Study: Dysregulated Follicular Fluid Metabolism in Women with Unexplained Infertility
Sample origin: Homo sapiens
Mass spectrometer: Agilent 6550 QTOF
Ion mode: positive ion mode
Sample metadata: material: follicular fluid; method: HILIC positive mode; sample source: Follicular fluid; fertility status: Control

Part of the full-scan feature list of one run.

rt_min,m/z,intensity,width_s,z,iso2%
15.22,348.1917,2.8e3,696,-,-
15.22,353.2233,1.9e3,53,-,-
15.22,144.9806,1.7e3,49,-,-
15.28,173.0613,5.9e3,383,-,-
15.28,681.3570,2.3e3,277,-,-
15.28,396.1790,2.0e3,84,-,-
15.28,202.1779,1.8e3,46,-,-
15.28,252.0896,1.7e3,21,-,-
15.34,430.1211,2.3e3,383,-,-
15.34,488.2489,1.9e3,108,-,-
15.34,486.2864,1.8e3,21,-,-
15.40,266.1189,9.4e3,38,-,-
15.40,134.0262,5.3e3,462,-,-
15.40,349.1108,4.1e3,530,-,-
15.40,412.2241,3.2e3,530,-,-
15.40,509.2730,2.6e3,242,-,-
15.40,118.0306,2.2e3,67,-,-
15.40,248.1084,2.0e3,94,-,-
15.40,184.0625,1.9e3,32,-,-
15.40,244.1188,1.8e3,42,-,-
15.45,465.2390,4.3e3,604,-,-
15.45,381.2131,4.2e3,279,-,-
15.45,111.0098,4.0e3,320,-,-
15.45,540.2888,3.0e3,574,-,-
15.45,278.1056,2.2e3,102,-,-
15.45,362.2118,2.2e3,207,-,-
15.45,257.0227,1.8e3,35,-,-
15.45,418.1722,1.8e3,21,-,-
15.45,226.1775,1.8e3,42,-,-
15.51,158.0614,2.6e3,486,-,-
15.51,241.1632,2.0e3,35,-,-
15.51,238.1276,2.0e3,87,-,-
15.58,411.2234,9.6e3,611,-,-
15.58,360.1553,8.2e3,615,-,-
15.58,237.0228,5.3e3,455,-,-
15.58,382.1982,5.1e3,294,-,-
15.58,118.0003,3.2e3,298,-,-
15.58,170.0888,2.8e3,35,-,-
15.58,449.2031,2.4e3,405,-,-
15.58,481.2773,2.0e3,35,-,-
15.58,302.1847,1.6e3,45,-,-
15.63,469.2475,4.4e3,600,-,-
15.63,401.1825,4.0e3,611,-,-
15.63,504.2481,3.7e3,615,-,-
15.63,206.0660,3.2e3,541,-,-
15.63,497.2440,3.0e3,493,-,-
15.63,590.3264,1.8e3,176,-,-
15.69,286.1294,8.3e3,586,-,-
15.69,566.2994,2.6e3,157,-,-
15.69,502.2250,2.2e3,362,-,-
15.69,512.2852,2.1e3,56,-,-
15.69,144.0636,2.0e3,143,-,-
15.69,255.1036,1.9e3,28,-,-
15.69,577.2975,1.8e3,46,-,-
15.75,429.1183,8.5e3,551,-,-
15.75,366.2015,8.1e3,611,-,-
15.75,367.1678,7.3e3,536,-,-
15.75,344.1641,5.6e3,279,-,-
15.75,299.1478,4.9e3,600,-,-
15.75,567.2780,3.8e3,455,-,-
15.75,467.2632,3.0e3,485,-,-
15.75,328.1688,2.8e3,189,-,-
15.75,427.2081,2.6e3,493,-,-
15.75,293.1845,2.3e3,405,-,-
15.75,567.3097,2.3e3,395,-,-
15.75,479.2331,2.1e3,17,-,-
15.75,554.3126,1.9e3,25,-,-
15.75,426.2691,1.8e3,49,-,-
15.80,285.1297,7.3e3,604,-,-
15.80,411.1076,6.0e3,559,-,-
15.80,551.2818,5.7e3,604,-,-
15.80,553.2964,5.2e3,604,-,-
15.80,367.1375,2.4e3,413,-,-
15.80,405.1764,1.9e3,49,-,-
15.86,313.0356,7.7e3,507,-,-
15.86,217.0483,7.6e3,510,-,-
15.86,277.1103,5.2e3,608,-,-
15.86,222.0781,4.8e3,552,-,-
15.86,549.2882,3.6e3,371,-,-
15.86,315.0254,3.0e3,245,-,-
15.86,509.2715,2.4e3,29,-,-
15.86,653.3588,1.8e3,32,-,-
15.93,433.2078,9.2e3,624,-,-
15.93,395.1964,3.6e3,115,-,-
15.93,477.1902,3.0e3,456,-,-
15.93,299.1798,2.1e3,46,-,-
15.93,418.1750,1.9e3,42,-,-
15.93,665.3606,1.7e3,28,-,-
15.98,565.2969,7.2e3,604,-,-
15.98,592.3124,5.3e3,578,1,-
15.98,495.2633,4.8e3,583,-,-
15.98,508.2759,4.7e3,604,-,-
15.98,104.0154,4.1e3,346,-,-
15.98,219.0845,3.6e3,608,-,-
15.98,446.2486,2.6e3,448,-,-
15.98,358.1413,2.4e3,467,-,-
15.98,552.2841,2.2e3,339,-,-
15.98,477.2818,2.0e3,35,-,-
15.98,111.0796,1.9e3,35,-,-
15.98,244.1195,1.7e3,32,-,-
